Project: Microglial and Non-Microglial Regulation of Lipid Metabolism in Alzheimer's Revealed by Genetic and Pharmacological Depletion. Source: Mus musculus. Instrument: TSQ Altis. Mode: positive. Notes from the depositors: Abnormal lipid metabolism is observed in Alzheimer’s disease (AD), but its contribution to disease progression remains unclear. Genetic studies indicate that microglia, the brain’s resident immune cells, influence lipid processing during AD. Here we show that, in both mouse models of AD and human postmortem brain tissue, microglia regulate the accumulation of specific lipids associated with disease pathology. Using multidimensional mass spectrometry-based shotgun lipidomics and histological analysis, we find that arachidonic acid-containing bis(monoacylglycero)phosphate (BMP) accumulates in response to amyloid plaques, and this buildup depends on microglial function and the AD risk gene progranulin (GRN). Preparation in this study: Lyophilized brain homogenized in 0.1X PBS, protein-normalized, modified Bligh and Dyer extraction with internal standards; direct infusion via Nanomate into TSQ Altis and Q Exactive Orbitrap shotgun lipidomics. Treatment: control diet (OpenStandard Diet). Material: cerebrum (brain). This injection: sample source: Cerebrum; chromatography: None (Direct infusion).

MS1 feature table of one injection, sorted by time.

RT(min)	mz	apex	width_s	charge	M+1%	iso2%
9.54	685.5	2.5e5	188	-	-	-
9.54	620.4	2.4e5	18	-	-	-
9.54	394.2	2.3e5	39	-	-	-
9.54	647.0	2.2e5	14	-	-	-
9.54	524.1	2.2e5	18	-	-	-
9.57	956.6	2.9e5	12	-	-	-
9.57	385.1	2.8e5	60	-	-	-
9.57	614.4	2.8e5	25	-	-	-
9.57	998.0	2.7e5	12	1	93	-
9.57	594.4	2.6e5	17	-	-	-
9.57	996.6	2.6e5	18	-	-	-
9.57	473.2	2.5e5	60	-	-	-
9.57	659.1	2.5e5	17	-	-	-
9.57	452.2	2.5e5	60	-	-	-
9.57	506.3	2.2e5	29	-	-	-
9.57	513.3	2.0e5	7	-	-	-
9.57	374.2	1.7e5	8	-	-	-
9.59	983.6	2.8e5	167	-	-	-
9.59	483.2	2.8e5	60	-	-	-
9.59	357.1	2.8e5	60	-	-	-
9.59	493.2	2.7e5	60	-	-	-
9.59	936.3	2.6e5	25	-	-	-
9.59	892.0	2.5e5	7	-	-	-
9.59	664.1	2.3e5	13	-	-	-
9.61	640.5	2.7e5	160	-	-	-
9.61	999.4	2.6e5	12	-	-	-
9.61	552.3	2.2e5	164	-	-	-
9.61	643.9	2.2e5	10	-	-	-
9.63	678.4	2.9e5	26	-	-	-
9.63	933.5	2.9e5	192	-	-	-
9.63	656.6	2.6e5	44	-	-	-
9.63	966.8	2.5e5	18	-	-	-
9.63	401.2	2.5e5	59	-	-	-
9.63	593.7	2.5e5	12	-	-	-
9.63	458.3	2.2e5	59	-	-	-
9.63	998.5	2.2e5	7	-	-	-
9.63	448.3	1.9e5	13	-	-	-
9.65	982.3	2.9e5	33	-	-	-
9.65	496.1	2.6e5	21	-	-	-
9.65	561.0	2.2e5	22	-	-	-
